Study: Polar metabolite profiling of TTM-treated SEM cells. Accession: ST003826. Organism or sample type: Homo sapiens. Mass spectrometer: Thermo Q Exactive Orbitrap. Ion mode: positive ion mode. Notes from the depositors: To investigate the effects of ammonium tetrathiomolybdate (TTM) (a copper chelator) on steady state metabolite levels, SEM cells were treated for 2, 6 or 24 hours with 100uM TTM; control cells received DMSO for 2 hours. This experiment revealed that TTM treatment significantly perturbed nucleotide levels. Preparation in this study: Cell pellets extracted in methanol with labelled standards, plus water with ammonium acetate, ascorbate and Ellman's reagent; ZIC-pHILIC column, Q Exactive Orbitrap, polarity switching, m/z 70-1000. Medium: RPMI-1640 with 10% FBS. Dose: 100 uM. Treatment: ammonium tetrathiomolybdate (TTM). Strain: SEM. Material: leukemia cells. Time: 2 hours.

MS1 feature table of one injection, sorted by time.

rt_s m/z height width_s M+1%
82 878.572 5.6e5 14 52
82 930.428 5.3e5 8 42
82 885.370 4.3e5 13 58
82 521.514 3.8e5 7 -
82 596.574 3.2e5 20 -
82 842.590 2.4e5 9 -
83 777.560 8.1e5 22 -
83 605.552 6.0e5 13 52
83 536.167 4.1e5 12 -
83 774.543 3.1e5 18 -
83 691.315 2.4e5 7 -
83 932.625 2.3e5 6 -
83 728.606 1.9e5 13 -
84 628.195 7.9e5 9 61
84 663.455 7.3e5 15 58
84 385.274 7.3e5 12 -
84 754.538 6.7e5 17 51
84 760.514 6.7e5 18 -
84 520.510 6.7e5 15 -
84 850.251 6.5e5 9 63
84 371.102 6.4e5 10 -
84 554.177 5.6e5 10 -
84 600.470 4.6e5 16 -
84 684.204 4.5e5 12 -
84 680.425 4.4e5 10 -
84 828.554 4.4e5 12 -
84 636.400 4.3e5 14 -
84 918.374 4.2e5 12 -
84 488.326 4.1e5 10 -
84 548.348 4.0e5 15 -
84 610.186 3.9e5 9 -
84 764.561 3.9e5 13 -
84 888.571 3.9e5 13 -
84 441.789 3.9e5 7 -
84 925.274 3.8e5 9 74
84 676.304 3.8e5 7 -
84 779.542 3.5e5 10 -
84 682.562 3.5e5 16 -
84 555.178 3.4e5 6 -
84 863.566 3.4e5 12 -
84 719.346 3.2e5 8 -
84 86.952 3.1e5 7 -
84 644.496 3.0e5 17 -
84 92.509 2.9e5 10 -
84 928.592 2.9e5 10 -
84 658.293 2.8e5 8 -
84 90.290 2.8e5 13 -
84 90.178 2.8e5 8 -
84 89.953 2.7e5 8 -
84 87.174 2.4e5 15 -
84 463.132 2.4e5 9 -
84 82.952 2.3e5 14 -
84 78.504 2.2e5 9 -
84 82.954 1.8e5 10 -
84 862.560 1.7e5 7 -
85 674.288 8.2e5 9 -
85 556.443 8.0e5 16 37
85 546.380 7.8e5 16 -
85 881.593 7.4e5 12 -
85 81.506 7.1e5 16 -
85 468.391 6.9e5 21 -
85 678.508 6.7e5 18 -
85 384.773 6.6e5 14 -
85 561.391 6.4e5 15 43
85 842.666 5.8e5 9 -
85 90.066 5.7e5 16 -
85 680.481 5.6e5 9 -
85 84.397 5.4e5 15 -
85 845.657 5.4e5 38 -
85 89.842 5.3e5 15 -
85 852.556 5.0e5 13 55
85 87.176 5.0e5 14 -
85 742.576 4.9e5 24 58
85 818.605 4.9e5 13 -
85 682.365 4.6e5 10 -
85 590.406 4.5e5 8 -
85 87.622 4.4e5 41 -
85 503.338 4.3e5 15 -
85 540.449 4.2e5 8 -
85 364.343 4.2e5 20 -
85 592.374 4.1e5 15 -
85 822.601 3.6e5 18 -
85 729.593 3.3e5 17 -
85 363.311 3.3e5 11 -
85 89.841 3.3e5 20 -
85 532.353 3.1e5 7 -
85 92.733 2.7e5 8 -
85 826.634 2.7e5 13 -
85 90.065 2.6e5 18 -
85 436.343 2.6e5 15 -
85 688.525 2.1e5 16 -
85 90.514 1.7e5 9 -
86 78.175 8.2e5 23 -
86 820.621 8.0e5 21 65
86 860.617 7.9e5 15 64
86 515.349 7.9e5 15 -
86 87.510 7.5e5 23 -
86 84.619 7.4e5 26 -
86 424.364 7.4e5 13 -
86 84.284 6.6e5 20 -
86 740.524 6.4e5 13 52
86 408.369 6.1e5 16 -
86 87.735 6.1e5 23 -
86 256.851 6.0e5 6 -
86 452.396 5.8e5 15 -
86 496.422 5.7e5 9 -
86 811.671 5.2e5 32 -
86 502.354 4.8e5 18 -
86 824.618 4.4e5 24 -
86 591.406 4.1e5 16 -
86 692.523 4.0e5 13 -
86 593.380 3.9e5 12 -
86 438.380 3.9e5 22 -
86 81.505 3.6e5 22 -
86 504.322 3.6e5 13 -
86 717.593 3.6e5 17 -
86 87.734 3.3e5 37 -
86 319.285 3.0e5 36 -
86 690.508 3.0e5 17 -
86 87.621 2.9e5 16 -
86 82.956 2.8e5 16 -
86 401.342 2.8e5 11 -
86 223.064 2.7e5 7 -
86 603.402 2.7e5 10 -
86 519.333 2.7e5 8 -
86 84.732 2.7e5 11 -
86 868.654 2.6e5 32 -
86 526.433 2.6e5 9 -
86 79.841 2.5e5 7 -
86 545.397 2.3e5 9 -
86 758.223 2.3e5 14 75
86 631.566 2.2e5 9 -
86 674.511 2.2e5 9 -
86 570.459 2.2e5 15 -
86 81.170 2.2e5 9 -
86 78.285 2.1e5 18 -
86 824.653 2.0e5 8 -
87 692.560 6.6e5 22 52
87 728.559 5.7e5 40 -
87 702.569 5.6e5 15 -
87 778.539 5.3e5 9 -
87 577.386 5.2e5 17 -
87 380.338 5.0e5 25 -
87 676.549 4.8e5 16 -
87 336.312 4.1e5 20 -
87 786.677 4.0e5 16 -
87 559.375 3.8e5 16 -
87 787.668 3.8e5 54 -
87 782.605 3.0e5 36 -
87 89.618 2.7e5 13 -
87 576.378 2.5e5 10 -
87 576.412 2.3e5 7 -
87 738.544 2.3e5 9 -
89 801.622 8.0e5 20 49
89 415.275 3.1e5 10 -
89 465.391 2.9e5 13 -
89 421.365 2.8e5 8 -
89 427.296 2.7e5 8 -
89 297.083 2.4e5 9 -
90 429.290 4.6e5 11 -
90 694.423 3.6e5 24 -
90 369.352 3.1e5 17 -
90 820.586 3.0e5 15 -
90 312.327 2.3e5 13 -
90 79.840 1.7e5 14 -
91 471.322 7.3e5 17 -
91 846.669 6.6e5 41 49
91 708.546 6.3e5 20 -
91 383.270 5.9e5 7 -
91 822.637 5.3e5 17 47
91 443.306 5.1e5 18 -
91 679.511 4.8e5 15 -
91 343.155 4.7e5 21 -
91 460.294 4.5e5 18 -
91 401.208 4.2e5 23 -
91 388.213 4.1e5 18 -
91 756.588 4.1e5 23 -
91 466.177 4.0e5 17 -
91 721.558 4.0e5 22 -
91 664.530 3.9e5 21 -
91 729.563 3.3e5 37 -
91 78.286 3.2e5 24 -
91 554.289 3.2e5 13 -
91 441.272 3.0e5 137 -
91 740.560 2.5e5 16 -
91 164.079 2.5e5 10 -
91 207.175 2.5e5 10 -
91 677.557 2.3e5 17 -
91 463.366 2.2e5 10 -
91 358.369 2.0e5 59 -
91 159.150 1.8e5 9 -
92 530.290 6.7e5 22 -
92 628.384 6.4e5 15 63
92 650.900 3.9e5 7 -
92 470.070 3.8e5 15 -
92 125.000 3.5e5 18 -
92 532.305 3.1e5 22 -
92 749.587 3.0e5 30 -
92 676.456 2.8e5 16 -
92 577.520 2.6e5 7 -
93 689.560 5.5e5 23 -
93 606.371 5.1e5 25 -
93 445.247 4.9e5 17 -
93 502.042 4.8e5 20 -
93 411.286 4.5e5 14 -
93 446.994 4.5e5 10 -
93 508.305 3.4e5 20 -
93 275.113 3.3e5 9 -
93 380.192 3.2e5 16 -
93 197.118 3.2e5 16 -
93 785.654 3.1e5 33 -
93 843.668 3.1e5 28 -
93 694.925 3.0e5 16 -
93 278.248 2.5e5 74 -
94 78.173 4.6e5 32 -
94 731.579 4.4e5 62 -
94 125.096 2.9e5 15 -
94 449.150 2.4e5 9 -
94 368.265 1.9e5 10 -
96 373.177 7.6e5 24 -
96 650.398 5.7e5 23 -
96 243.183 5.1e5 28 -
96 369.239 4.9e5 13 -
96 356.244 4.7e5 13 -
96 672.411 4.1e5 20 90
96 281.140 3.5e5 42 -
96 387.194 2.9e5 10 -
96 568.341 2.4e5 14 -
96 284.197 2.3e5 10 -
96 353.233 2.0e5 9 -
97 105.034 4.3e5 21 -
97 153.091 3.9e5 29 -
97 393.188 3.6e5 13 -
97 436.320 3.3e5 22 -
97 286.202 3.2e5 18 -
97 544.342 3.1e5 22 -
97 123.081 3.1e5 62 -
97 283.154 2.4e5 8 -
97 526.294 2.1e5 10 -
97 504.309 1.9e5 7 -
98 584.358 5.7e5 29 48
98 195.102 5.3e5 24 -
98 540.333 4.6e5 23 -
98 502.294 4.5e5 26 39
98 606.873 4.4e5 21 -
98 279.160 3.7e5 88 -
98 293.197 2.9e5 42 -
98 384.296 2.8e5 30 -
98 482.326 2.4e5 28 -
98 170.118 2.3e5 6 -
98 786.662 2.2e5 7 -
98 733.622 2.0e5 35 -
98 167.107 1.9e5 27 -
99 253.144 4.9e5 17 -
99 209.154 3.1e5 30 -
99 229.200 2.7e5 62 -
99 179.107 2.6e5 29 -
99 269.139 2.5e5 6 -
99 211.170 2.1e5 40 -
99 272.186 2.1e5 15 -
99 101.060 2.0e5 57 -
99 870.695 1.6e5 12 -
100 267.160 7.1e5 21 -
100 239.128 6.4e5 14 -
100 237.149 6.3e5 18 -
100 191.165 5.1e5 20 -
100 205.159 5.1e5 17 -
100 562.344 3.9e5 31 75
100 416.268 3.6e5 26 -
100 518.319 3.3e5 24 -
100 346.279 3.1e5 17 -
100 399.359 3.1e5 37 -
100 378.988 2.7e5 43 -
100 326.254 2.6e5 35 -
100 494.326 2.5e5 24 -
100 526.433 2.5e5 28 -
100 707.596 2.3e5 17 -
100 249.149 2.1e5 12 -
100 277.201 1.9e5 57 -
101 266.176 6.2e5 18 -
101 181.123 5.0e5 15 -
101 327.228 4.9e5 12 -
101 285.170 4.7e5 20 -
101 815.696 4.5e5 59 -
101 317.244 4.4e5 9 -
101 316.212 3.6e5 16 -
101 295.212 3.3e5 73 -
101 480.310 3.3e5 25 -
101 260.165 3.2e5 24 -
101 181.086 2.8e5 21 -
101 540.834 2.6e5 18 -
101 255.160 2.5e5 18 -
101 302.197 2.3e5 17 -
101 496.305 2.2e5 7 -
101 228.160 2.1e5 6 -
101 279.181 1.9e5 53 -
101 497.312 1.9e5 12 -
102 473.266 3.1e5 58 -
102 608.389 2.7e5 18 -
102 314.233 2.5e5 16 -
104 343.223 3.6e5 37 -
104 639.401 3.0e5 28 -
104 726.451 2.8e5 29 -
104 207.160 2.6e5 22 -
104 475.300 2.5e5 25 -
104 394.255 2.3e5 18 -
104 972.737 2.3e5 40 -
104 100.112 1.4e5 8 -
105 520.335 4.7e5 28 -
105 564.360 3.1e5 30 -
106 409.260 2.8e5 30 -
106 369.352 1.7e5 47 -
107 371.327 7.2e5 37 -
107 604.355 2.4e5 13 -
107 560.330 2.4e5 15 -
107 648.381 2.2e5 12 -
107 526.295 2.0e5 8 -
107 281.196 1.5e5 6 -
107 502.354 1.3e5 7 -
108 682.423 6.2e5 30 33
108 403.281 3.0e5 40 -
108 496.422 1.5e5 14 -
109 381.168 4.3e5 30 -
109 431.274 3.0e5 29 -
109 428.277 2.4e5 45 -
109 330.228 2.2e5 27 -
109 516.303 2.2e5 12 -
109 283.154 1.6e5 9 -
109 242.176 1.5e5 16 -
111 476.308 6.9e5 33 -
111 429.381 2.0e5 30 -
111 371.229 1.8e5 29 -
111 198.186 1.7e5 29 -
111 183.102 1.7e5 15 -
111 197.154 1.6e5 10 -
111 870.694 1.3e5 7 -
112 648.630 4.5e5 37 -
112 286.249 2.8e5 62 -
112 227.184 2.6e5 31 -
112 542.122 2.5e5 37 -
112 185.165 1.9e5 43 -
112 784.664 1.6e5 13 -
112 776.612 1.6e5 10 -
113 484.068 3.3e5 40 -
113 453.286 2.7e5 30 -
113 501.116 2.1e5 29 -
114 446.994 1.9e5 12 -
114 193.159 1.4e5 27 -
115 802.670 1.8e5 8 -
115 190.050 1.5e5 9 -
115 228.160 1.5e5 42 -
119 266.076 4.3e5 36 -
119 706.683 1.6e5 7 -
119 100.076 1.3e5 6 -
120 372.241 1.7e5 17 -
120 419.269 1.5e5 6 -
120 89.108 1.2e5 13 -
121 95.061 1.3e5 15 -
121 175.124 1.3e5 20 -
122 222.149 1.6e5 10 -
122 291.254 1.5e5 12 -
123 309.127 3.0e5 35 -
123 356.015 2.3e5 43 -
123 265.082 2.1e5 22 -
124 401.350 8.0e5 35 21
124 344.300 6.5e5 37 -
124 240.233 6.1e5 36 -
124 237.170 4.1e5 72 -
124 208.170 2.3e5 37 -
124 212.165 2.2e5 53 -
124 473.085 2.0e5 28 -
124 289.249 1.7e5 15 -
124 223.155 1.5e5 20 -
124 310.231 1.4e5 9 -
124 837.550 1.3e5 10 -
124 749.623 1.1e5 7 -
126 250.063 2.4e5 36 -
126 181.170 2.2e5 17 -
126 155.107 2.1e5 75 -
126 461.064 2.0e5 15 -
126 788.677 1.7e5 6 -
126 132.102 1.5e5 8 -
126 367.181 1.2e5 7 -
126 570.459 1.1e5 23 -
126 743.543 1.1e5 9 -
127 207.125 2.3e5 99 -
127 269.186 1.8e5 29 -
127 214.181 1.4e5 23 -
128 460.072 5.8e5 17 -
128 302.244 4.0e5 34 -
128 193.144 3.8e5 34 -
129 236.048 2.3e5 21 -
130 101.071 1.5e5 12 -
130 860.616 1.4e5 8 -
130 354.250 1.2e5 12 -
131 327.202 3.2e5 32 -
131 212.201 3.0e5 37 -
131 251.176 2.9e5 21 -
131 109.102 2.7e5 74 -
131 330.125 2.6e5 23 -
